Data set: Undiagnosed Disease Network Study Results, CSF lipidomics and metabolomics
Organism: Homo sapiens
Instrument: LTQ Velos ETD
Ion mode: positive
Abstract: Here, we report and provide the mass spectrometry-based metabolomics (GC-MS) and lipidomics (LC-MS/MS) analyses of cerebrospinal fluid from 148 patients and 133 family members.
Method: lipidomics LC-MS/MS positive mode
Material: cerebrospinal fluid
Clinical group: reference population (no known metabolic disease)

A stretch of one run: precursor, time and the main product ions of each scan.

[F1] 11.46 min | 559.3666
Major (30-100%): 503.247 | Moderate (5-30%): 499.251 / 541.344 / 542.562 | Minor (0-5%): 501.268 / 504.212 / 515.256 / 550.543

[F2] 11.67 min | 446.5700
Major (30-100%): 147.097 | Moderate (5-30%): 104.081 / 128.088 | Minor (0-5%): 105.096 / 146.089 / 319.687

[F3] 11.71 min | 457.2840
Major (30-100%): 323.238 / 397.225 | Minor (0-5%): 401.201 / 439.183

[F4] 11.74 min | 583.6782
Major (30-100%): 219.225 / 523.051 / 525.478 / 547.111 / 565.305 | Moderate (5-30%): 197.059 / 255.170 / 309.142 / 367.255 / 381.260 / 395.257 / 409.199 / 411.310 / 419.290 / 425.455 / 437.327 / 453.283 / 455.233 / 456.192 / 459.306 / 470.985 / 483.188 / 493.403 / 495.252 / 498.436 / 501.150 / 509.356 / 520.107 / 524.497 / 529.773 / 538.746 / 548.061 / 551.342 / 566.347 / 575.174 / 577.126

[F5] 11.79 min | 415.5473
Major (30-100%): 115.035

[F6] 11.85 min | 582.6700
Major (30-100%): 453.399 / 497.251 / 522.421 / 523.313 / 524.386 / 525.304 / 526.199 / 539.231 / 546.850 / 564.446 / 565.477 | Moderate (5-30%): 225.179 / 253.255 / 295.207 / 325.168 / 337.324 / 350.945 / 409.280 / 432.350 / 437.365 / 440.348 / 452.382 / 465.017 / 492.551 / 493.565 / 495.488 / 498.264 / 507.338 / 510.377 / 527.307 / 538.312 / 547.596 / 550.287 / 551.382 / 552.699 / 573.827

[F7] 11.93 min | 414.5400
Major (30-100%): 115.068 | Moderate (5-30%): 146.068 | Minor (0-5%): 114.077 / 147.062 / 301.200 / 302.173 / 397.207

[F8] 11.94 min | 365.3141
Major (30-100%): 290.248 / 347.174 | Moderate (5-30%): 239.155 / 277.232 / 291.281 / 305.015 / 307.059 / 319.300 / 329.171 / 348.114 | Minor (0-5%): 169.077 / 307.972 / 321.144 / 333.280

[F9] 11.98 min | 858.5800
Major (30-100%): 773.257 / 776.393 / 798.531 / 800.583 / 802.496 / 839.988 | Moderate (5-30%): 422.209 / 499.378 / 514.416 / 519.422 / 540.294 / 546.108 / 554.513 / 598.723 / 642.440 / 674.368 / 682.249 / 700.124 / 700.806 / 721.602 / 728.473 / 740.295 / 745.439 / 758.293 / 760.815 / 770.193 / 774.344 / 795.151 / 799.396 / 801.479 / 819.692 / 822.458 / 823.474 / 835.270 / 840.985 / 841.769

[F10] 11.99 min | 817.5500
Major (30-100%): 576.291 / 632.264 | Moderate (5-30%): 219.164 / 688.318 | Minor (0-5%): 575.633 / 630.967

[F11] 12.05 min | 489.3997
Major (30-100%): 163.117 / 205.106 / 206.112 / 223.139 | Moderate (5-30%): 162.111 / 164.101 / 191.112 / 204.100 / 429.379 | Minor (0-5%): 133.084 / 134.091 / 136.106 / 163.095 / 190.106 / 192.096 / 428.373 / 470.383 / 471.392

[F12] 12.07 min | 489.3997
Major (30-100%): 223.139 / 456.447 / 457.360 | Moderate (5-30%): 205.120 / 206.101 / 222.221 / 428.421 / 429.378 / 470.398 / 471.398 | Minor (0-5%): 163.140 / 204.226

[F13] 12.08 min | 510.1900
Major (30-100%): 237.080 / 238.080 / 239.076 | Minor (0-5%): 313.096

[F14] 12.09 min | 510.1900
Major (30-100%): 461.143 | Moderate (5-30%): 237.079 / 239.049 | Minor (0-5%): 238.089 / 460.177

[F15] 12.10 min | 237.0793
Major (30-100%): 219.151 | Moderate (5-30%): 104.128 / 109.144 / 161.122 / 163.103 / 167.170 / 171.221 / 177.133 / 179.174 / 195.209 / 209.118 / 220.119 | Minor (0-5%): 125.088 / 137.114 / 138.159 / 139.120 / 141.026 / 159.134 / 191.214

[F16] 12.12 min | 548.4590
Major (30-100%): 489.335 / 490.584 / 513.306 / 529.692 / 530.536 / 531.409 | Moderate (5-30%): 186.069 / 203.207 / 249.191 / 255.267 / 364.338 / 375.193 / 398.163 / 399.033 / 405.409 / 407.290 / 417.131 / 425.311 / 447.114 / 448.927 / 459.006 / 461.134 / 463.236 / 471.307 / 488.222 / 495.394 / 497.295 / 499.057 / 505.134 / 512.317 / 516.569 / 522.574 / 524.476 / 540.136 / 542.886 / 543.609

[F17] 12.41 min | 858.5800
Major (30-100%): 628.760 / 773.133 / 796.708 / 798.198 / 800.428 / 814.966 / 822.309 / 826.969 / 828.071 / 840.503 / 849.191 | Moderate (5-30%): 497.358 / 499.707 / 532.537 / 566.448 / 582.387 / 655.854 / 688.317 / 698.386 / 708.986 / 712.437 / 713.829 / 715.124 / 770.326 / 773.787 / 776.453 / 781.717 / 789.693 / 790.899 / 795.254 / 799.156 / 801.365 / 802.540 / 820.253 / 823.325 / 841.411

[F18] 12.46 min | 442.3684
Major (30-100%): 313.127 / 357.217 / 369.274 / 382.090 / 383.253 / 384.288 / 424.353 / 425.278 | Moderate (5-30%): 122.047 / 196.037 / 219.177 / 265.947 / 282.120 / 283.231 / 284.255 / 310.281 / 311.288 / 315.105 / 330.202 / 341.358 / 354.260 / 355.160 / 358.152 / 365.353 / 367.298 / 379.084 / 385.255 / 398.276 / 399.309 / 400.334 / 401.238 / 406.242 / 407.177 / 410.348 / 412.057 / 434.017

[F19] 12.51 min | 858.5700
Major (30-100%): 527.563 / 640.371 / 683.563 / 708.525 / 771.240 / 772.533 / 773.319 / 774.245 / 798.217 / 798.944 / 800.425 / 802.642 / 814.587 / 822.387 / 823.580 / 831.678 / 840.003 / 840.778 / 841.789 / 849.159 | Moderate (5-30%): 544.171 / 598.377 / 686.485 / 718.857 / 721.155 / 738.373 / 740.597 / 755.473 / 776.455 / 781.778 / 784.454 / 796.237 / 797.438 / 826.770 / 836.572 / 847.907

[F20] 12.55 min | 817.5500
Major (30-100%): 688.372 / 744.432 / 800.605 | Moderate (5-30%): 632.400 / 687.409 / 743.688 / 757.297 / 799.370 | Minor (0-5%): 671.506 / 731.706 / 732.442 / 733.314 / 758.610 / 759.386 / 808.800

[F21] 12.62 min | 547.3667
Major (30-100%): 529.396 / 530.366 | Moderate (5-30%): 184.189 / 210.156 / 431.130 / 445.266 / 459.258 / 465.025 / 487.224 / 489.272 / 503.193 / 503.985 / 511.183 / 513.338 / 515.204 / 528.729 / 538.474 | Minor (0-5%): 267.233 / 285.142 / 311.115 / 331.004 / 353.165 / 360.734 / 370.962 / 397.192 / 415.434 / 417.373 / 441.149 / 447.193 / 453.092 / 462.975 / 471.254 / 473.224 / 485.366 / 488.213 / 512.251

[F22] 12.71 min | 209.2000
Major (30-100%): 149.114 / 167.090 / 182.221 / 191.104 | Moderate (5-30%): 124.122 / 139.087 / 151.084 / 152.173 / 181.180 / 192.063 | Minor (0-5%): 113.112 / 123.055 / 137.992 / 177.143

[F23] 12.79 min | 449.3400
Major (30-100%): 431.248 / 449.341 | Moderate (5-30%): 290.295 / 291.197 / 349.181 / 361.255 / 389.234 / 391.054 / 393.215 / 405.167 / 413.298 / 417.399 / 432.102 | Minor (0-5%): 85.044 / 99.092 / 141.172 / 142.148 / 163.193 / 193.139 / 265.081 / 289.332 / 307.325 / 309.275 / 315.325 / 319.295 / 337.300 / 347.211 / 351.066 / 364.151 / 365.028 / 375.424 / 387.256 / 403.354 / 407.397 / 414.266 / 440.142

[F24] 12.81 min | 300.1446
Major (30-100%): 283.195 | Moderate (5-30%): 240.190 / 241.031 / 282.038 | Minor (0-5%): 85.115 / 168.136 / 212.185 / 226.255 / 242.144 / 258.962

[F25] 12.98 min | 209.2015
Major (30-100%): 149.097 / 182.183 / 191.090 | Moderate (5-30%): 113.137 / 123.124 / 124.160 / 139.182 / 152.176 / 153.160 / 163.176 / 167.101 / 181.186 / 192.197 | Minor (0-5%): 109.137 / 127.163 / 133.122

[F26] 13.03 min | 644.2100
Major (30-100%): 595.220 | Moderate (5-30%): 223.151 / 225.067 / 355.121 / 357.021 / 371.049 / 372.070 / 373.050 / 447.135 / 559.146 / 594.547 / 609.204 / 627.385 | Minor (0-5%): 224.065 / 356.059 / 445.121 / 446.218 / 579.101 / 584.280 / 593.464 / 608.423 / 626.183

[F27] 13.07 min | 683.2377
Major (30-100%): 623.178 / 625.343 / 627.446 / 665.336 / 666.515 | Moderate (5-30%): 253.213 / 301.271 / 321.218 / 353.174 / 383.290 / 411.398 / 465.258 / 469.358 / 483.479 / 495.340 / 497.220 / 498.279 / 511.539 / 533.038 / 551.240 / 553.401 / 565.430 / 567.308 / 569.285 / 571.032 / 595.067 / 598.355 / 599.239 / 609.489 / 624.072 / 639.060 / 647.285 / 653.052 / 657.410 / 674.038 / 675.089

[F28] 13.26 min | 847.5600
Major (30-100%): 552.361 / 770.532 | Moderate (5-30%): 219.178 / 798.582 / 812.641 | Minor (0-5%): 524.283 / 551.438 / 574.268 / 580.314 / 762.248 / 763.272 / 787.610 / 797.676 / 803.344 / 829.731

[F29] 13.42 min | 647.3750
Major (30-100%): 184.045 | Moderate (5-30%): 545.327 / 629.443 | Minor (0-5%): 517.285 / 587.422 / 589.318 / 630.436

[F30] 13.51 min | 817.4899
Major (30-100%): 282.968 | Moderate (5-30%): 535.504 / 557.435 / 575.483 | Minor (0-5%): 264.972 / 547.248 / 799.471

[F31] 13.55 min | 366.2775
Major (30-100%): 121.034 | Moderate (5-30%): 89.012 / 211.196 / 229.217 / 348.363 | Minor (0-5%): 349.315

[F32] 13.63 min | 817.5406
Major (30-100%): 282.989 | Moderate (5-30%): 535.463 / 557.486 / 799.443 / 800.678 | Minor (0-5%): 264.954 / 547.251 / 575.520 / 757.506

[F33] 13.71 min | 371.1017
Major (30-100%): 266.999 / 285.010 / 355.070 | Moderate (5-30%): 281.051 / 299.062 | Minor (0-5%): 133.086 / 149.045 / 268.979 / 339.038

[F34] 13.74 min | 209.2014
Major (30-100%): 149.060 / 166.946 / 191.101 | Moderate (5-30%): 124.026 / 151.152 / 152.200 / 192.206 | Minor (0-5%): 107.114 / 109.123 / 113.122 / 125.080 / 137.074 / 163.189 / 173.193

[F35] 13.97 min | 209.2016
Major (30-100%): 149.054 / 166.988 / 182.175 / 191.133 | Moderate (5-30%): 113.097 / 121.163 / 124.165 / 139.080 / 151.160 / 153.078 / 163.176 / 173.068 | Minor (0-5%): 123.146 / 125.103 / 133.146 / 164.948 / 167.952 / 181.160

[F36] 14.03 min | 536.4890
Major (30-100%): 239.140 / 379.271 / 519.439 | Moderate (5-30%): 518.806 | Minor (0-5%): 133.018 / 273.220

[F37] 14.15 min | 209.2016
Major (30-100%): 139.150 / 149.037 / 167.140 / 191.077 / 209.201 | Moderate (5-30%): 113.088 / 124.146 / 151.086 / 152.147 / 153.191 / 163.125 / 181.176 / 192.102 | Minor (0-5%): 121.150 / 135.166 / 165.132

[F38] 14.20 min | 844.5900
Major (30-100%): 626.311 / 760.028 / 784.537 / 788.426 / 798.457 / 826.461 / 828.008 | Moderate (5-30%): 243.137 / 408.443 / 454.323 / 458.499 / 466.528 / 498.378 / 517.274 / 520.759 / 522.926 / 554.441 / 555.402 / 591.257 / 627.029 / 695.148 / 700.780 / 710.382 / 714.372 / 725.909 / 727.026 / 728.354 / 746.819 / 754.308 / 758.109 / 786.345 / 787.239 / 789.208 / 806.865 / 809.236 / 812.605

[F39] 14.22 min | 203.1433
Major (30-100%): 143.162 / 175.183 / 185.207 | Moderate (5-30%): 145.119 / 147.113 / 157.125 / 159.185 / 186.097 / 188.214 | Minor (0-5%): 119.004 / 142.066

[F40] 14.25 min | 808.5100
Major (30-100%): 808.516 | Moderate (5-30%): 152.007 / 370.175 / 371.178 / 589.346 / 590.349 | Minor (0-5%): 153.011 / 219.175 / 220.178 / 221.181 / 241.157 / 242.160 / 372.181 / 588.343
